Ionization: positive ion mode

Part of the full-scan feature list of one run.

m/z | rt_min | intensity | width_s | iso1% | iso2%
1381.201 | 4.40 | 1.5e1 | 5 | - | -
1969.322 | 4.42 | 3.0e1 | 5 | - | -
1850.399 | 4.42 | 2.9e1 | 6 | - | -
925.158 | 4.42 | 2.0e1 | 8 | - | -
689.119 | 4.42 | 1.3e1 | 8 | - | -
1273.329 | 4.44 | 2.5e1 | 5 | - | -
251.054 | 4.44 | 2.3e1 | 8 | - | -
1570.306 | 4.44 | 2.0e1 | 6 | - | -
717.284 | 4.44 | 1.9e1 | 6 | - | -
526.172 | 4.44 | 1.9e1 | 5 | - | -
1014.110 | 4.44 | 1.7e1 | 6 | - | -
891.217 | 4.44 | 1.0e1 | 9 | - | -
715.141 | 4.46 | 2.8e1 | 7 | - | -
894.246 | 4.46 | 2.0e1 | 8 | - | -
760.066 | 4.46 | 1.6e1 | 7 | - | -
1547.112 | 4.47 | 3.4e1 | 9 | 80 | -
1092.221 | 4.47 | 2.3e1 | 7 | - | -
422.042 | 4.47 | 2.2e1 | 12 | - | -
128.053 | 4.47 | 2.0e1 | 8 | - | -
187.093 | 4.49 | 2.6e1 | 14 | - | -
187.041 | 4.49 | 2.2e1 | 10 | - | -
1168.999 | 4.49 | 2.1e1 | 5 | - | -
536.503 | 4.49 | 1.9e1 | 6 | - | -
535.505 | 4.49 | 1.7e1 | 7 | - | -
505.003 | 4.51 | 3.4e1 | 12 | - | -
578.040 | 4.51 | 3.2e1 | 9 | - | -
508.013 | 4.51 | 3.1e1 | 6 | - | -
185.076 | 4.51 | 2.4e1 | 13 | - | -
541.000 | 4.51 | 2.0e1 | 8 | - | -
213.023 | 4.51 | 1.2e1 | 10 | - | -
911.956 | 4.52 | 1.4e1 | 4 | - | -
355.133 | 4.54 | 3.0e1 | 9 | - | -
679.916 | 4.54 | 1.4e1 | 5 | - | -
235.193 | 4.56 | 1.8e1 | 9 | - | -
116.975 | 4.57 | 1.2e1 | 19 | - | -
113.967 | 4.59 | 3.3e1 | 20 | - | -
101.971 | 4.59 | 2.7e1 | 10 | - | -
577.045 | 4.59 | 1.6e1 | 8 | - | -
102.510 | 4.59 | 1.2e1 | 16 | - | -
191.117 | 4.59 | 1.1e1 | 5 | - | -
308.010 | 4.61 | 2.0e1 | 6 | - | -
235.187 | 4.61 | 1.4e1 | 8 | - | -
236.950 | 4.61 | 9.1e0 | 9 | - | -
144.974 | 4.61 | 7.0e0 | 7 | - | -
140.998 | 4.63 | 3.5e1 | 6 | - | -
133.979 | 4.63 | 3.1e1 | 11 | - | -
119.960 | 4.63 | 1.3e1 | 7 | - | -
109.969 | 4.63 | 8.1e0 | 11 | - | -
125.969 | 4.64 | 2.7e1 | 18 | - | -
158.007 | 4.64 | 9.1e0 | 9 | - | -
153.131 | 4.66 | 1.1e1 | 6 | - | -
110.977 | 4.66 | 8.3e0 | 7 | - | -
172.099 | 4.66 | 5.1e0 | 5 | - | -
142.997 | 4.68 | 1.6e1 | 6 | - | -
100.962 | 4.68 | 1.5e1 | 15 | - | -
112.960 | 4.68 | 1.1e1 | 11 | - | -
537.211 | 4.68 | 8.1e0 | 7 | - | -
108.521 | 4.68 | 8.1e0 | 15 | - | -
539.010 | 4.69 | 3.3e1 | 9 | - | -
108.965 | 4.69 | 1.7e1 | 19 | - | -
130.968 | 4.69 | 1.2e1 | 9 | - | -
126.970 | 4.69 | 1.1e1 | 17 | - | -
103.966 | 4.69 | 8.1e0 | 8 | - | -
154.974 | 4.71 | 3.2e1 | 18 | - | -
304.010 | 4.71 | 9.7e0 | 10 | - | -
182.966 | 4.73 | 1.8e1 | 8 | - | -
297.092 | 4.73 | 1.7e1 | 12 | - | -
111.974 | 4.73 | 4.1e0 | 8 | - | -
538.013 | 4.74 | 2.7e1 | 11 | - | -
401.145 | 4.74 | 1.7e1 | 7 | - | -
135.973 | 4.74 | 1.2e1 | 11 | - | -
315.027 | 4.76 | 3.0e1 | 3 | - | -
613.974 | 4.76 | 1.0e1 | 5 | - | -
462.195 | 4.78 | 1.2e1 | 7 | - | -
139.994 | 4.80 | 2.6e1 | 11 | - | -
119.965 | 4.80 | 1.0e1 | 4 | - | -
912.325 | 4.81 | 5.1e0 | 4 | - | -
133.981 | 4.83 | 3.1e1 | 15 | - | -
218.988 | 4.90 | 3.2e1 | 7 | - | -
685.160 | 4.90 | 2.9e1 | 7 | - | -
457.119 | 4.97 | 1.9e1 | 5 | - | -
380.849 | 4.97 | 6.1e0 | 9 | - | -
291.094 | 4.98 | 2.9e1 | 8 | - | -
664.215 | 4.98 | 2.8e1 | 9 | - | -
297.085 | 4.98 | 1.3e1 | 7 | - | -
124.963 | 4.98 | 9.1e0 | 11 | - | -
139.990 | 5.00 | 2.9e1 | 7 | - | -
135.973 | 5.02 | 1.7e1 | 10 | - | -
240.108 | 5.02 | 1.3e1 | 9 | - | -
154.973 | 5.03 | 3.1e1 | 33 | - | -
100.962 | 5.03 | 1.7e1 | 7 | - | -
112.022 | 5.03 | 1.1e1 | 7 | - | -
102.507 | 5.03 | 1.0e1 | 9 | - | -
259.857 | 5.03 | 6.1e0 | 5 | - | -
455.052 | 5.05 | 1.1e1 | 5 | - | -
193.057 | 5.07 | 2.7e1 | 8 | - | -
109.972 | 5.07 | 1.4e1 | 31 | - | -
267.910 | 5.07 | 1.2e1 | 10 | - | -
108.965 | 5.08 | 2.0e1 | 9 | - | -
102.511 | 5.10 | 1.2e1 | 22 | - | -
313.911 | 5.10 | 1.1e1 | 12 | - | -
118.968 | 5.10 | 8.1e0 | 13 | - | -
238.046 | 5.12 | 2.3e1 | 9 | - | -
128.957 | 5.12 | 1.7e1 | 29 | - | -
391.299 | 5.12 | 1.1e1 | 15 | - | -
114.981 | 5.12 | 9.0e0 | 12 | - | -
110.982 | 5.12 | 7.8e0 | 9 | - | -
547.054 | 5.14 | 1.1e1 | 8 | - | -
382.848 | 5.14 | 7.1e0 | 6 | - | -
139.994 | 5.15 | 2.9e1 | 7 | - | -
114.972 | 5.15 | 2.1e1 | 24 | - | -
137.066 | 5.15 | 1.8e1 | 24 | - | -
450.222 | 5.17 | 3.4e1 | 9 | - | -
125.969 | 5.17 | 2.9e1 | 45 | - | -
137.063 | 5.17 | 2.7e1 | 11 | - | -
464.231 | 5.17 | 2.0e1 | 6 | - | -
141.991 | 5.17 | 1.7e1 | 5 | - | -
126.973 | 5.17 | 1.6e1 | 13 | - | -
130.967 | 5.17 | 1.4e1 | 20 | - | -
159.972 | 5.17 | 9.1e0 | 10 | - | -
103.967 | 5.17 | 9.1e0 | 6 | - | -
576.039 | 5.17 | 6.1e0 | 6 | - | -
356.124 | 5.19 | 2.2e1 | 4 | - | -
683.138 | 5.19 | 1.2e1 | 11 | - | -
162.073 | 5.20 | 2.7e1 | 6 | - | -
147.048 | 5.20 | 2.0e1 | 7 | - | -
142.993 | 5.20 | 1.9e1 | 13 | - | -
108.964 | 5.20 | 1.6e1 | 7 | - | -
177.060 | 5.20 | 1.3e1 | 14 | - | -
408.092 | 5.22 | 1.5e1 | 5 | - | -
118.961 | 5.22 | 8.1e0 | 12 | - | -
149.990 | 5.22 | 5.1e0 | 9 | - | -
847.185 | 5.25 | 3.1e1 | 9 | - | -
116.971 | 5.25 | 1.4e1 | 5 | - | -
153.062 | 5.27 | 1.1e1 | 12 | - | -
243.891 | 5.27 | 8.1e0 | 9 | - | -
182.969 | 5.31 | 2.6e1 | 30 | - | -
297.094 | 5.31 | 1.6e1 | 15 | - | -
442.149 | 5.31 | 1.2e1 | 10 | - | -
127.046 | 5.31 | 1.0e1 | 8 | - | -
464.231 | 5.32 | 1.4e1 | 7 | - | -
158.010 | 5.32 | 1.1e1 | 16 | - | -
211.435 | 5.32 | 8.7e0 | 12 | - | -
109.030 | 5.32 | 8.1e0 | 8 | - | -
281.058 | 5.36 | 1.9e1 | 6 | - | -
179.000 | 5.36 | 1.7e1 | 12 | - | -
184.934 | 5.36 | 1.4e1 | 9 | - | -
267.911 | 5.36 | 1.2e1 | 11 | - | -
339.114 | 5.39 | 2.5e1 | 8 | - | -
108.519 | 5.39 | 1.4e1 | 35 | - | -
178.994 | 5.41 | 3.0e1 | 7 | - | -
373.140 | 5.41 | 2.6e1 | 6 | - | -
187.933 | 5.41 | 2.3e1 | 18 | - | -
465.107 | 5.41 | 1.5e1 | 6 | - | -
146.067 | 5.41 | 1.3e1 | 5 | - | -
493.114 | 5.41 | 1.0e1 | 7 | - | -
112.959 | 5.41 | 1.0e1 | 16 | - | -
176.976 | 5.42 | 2.6e1 | 6 | - | -
239.099 | 5.42 | 2.4e1 | 12 | - | -
632.137 | 5.42 | 2.0e1 | 4 | - | -
355.126 | 5.42 | 1.6e1 | 8 | - | -
457.063 | 5.42 | 1.0e1 | 5 | - | -
299.081 | 5.42 | 5.1e0 | 11 | - | -
135.974 | 5.44 | 1.8e1 | 29 | - | -
437.190 | 5.44 | 1.0e1 | 15 | - | -
399.050 | 5.44 | 8.1e0 | 5 | - | -
153.133 | 5.44 | 6.1e0 | 10 | - | -
179.079 | 5.46 | 1.7e1 | 8 | - | -
100.959 | 5.46 | 1.5e1 | 10 | - | -
112.022 | 5.48 | 2.9e1 | 8 | - | -
267.904 | 5.48 | 1.2e1 | 7 | - | -
252.868 | 5.48 | 9.0e0 | 7 | - | -
297.089 | 5.51 | 1.7e1 | 13 | - | -
128.956 | 5.53 | 1.8e1 | 21 | - | -
475.079 | 5.54 | 1.4e1 | 9 | - | -
243.889 | 5.54 | 1.1e1 | 6 | - | -
1055.300 | 5.54 | 1.1e1 | 5 | - | -
121.961 | 5.54 | 5.1e0 | 6 | - | -
154.975 | 5.56 | 2.1e1 | 7 | - | -
100.963 | 5.56 | 1.9e1 | 9 | - | -
147.050 | 5.56 | 1.1e1 | 8 | - | -
147.955 | 5.58 | 1.3e1 | 6 | - | -
441.150 | 5.58 | 1.2e1 | 7 | - | -
391.287 | 5.58 | 9.1e0 | 7 | - | -
144.972 | 5.59 | 1.4e1 | 5 | - | -
185.994 | 5.59 | 1.3e1 | 6 | - | -
153.063 | 5.59 | 1.1e1 | 9 | - | -
681.267 | 5.59 | 7.8e0 | 8 | - | -
178.998 | 5.61 | 2.3e1 | 13 | - | -
159.969 | 5.61 | 1.2e1 | 7 | - | -
339.122 | 5.63 | 3.2e1 | 5 | - | -
794.311 | 5.63 | 3.1e1 | 5 | - | -
637.123 | 5.63 | 2.5e1 | 6 | - | -
639.106 | 5.63 | 2.1e1 | 12 | - | -
355.133 | 5.63 | 1.8e1 | 14 | - | -
185.931 | 5.63 | 1.5e1 | 7 | - | -
126.970 | 5.63 | 1.3e1 | 10 | - | -
536.204 | 5.65 | 2.4e1 | 9 | - | -
182.968 | 5.65 | 1.9e1 | 12 | - | -
153.965 | 5.65 | 1.5e1 | 8 | - | -
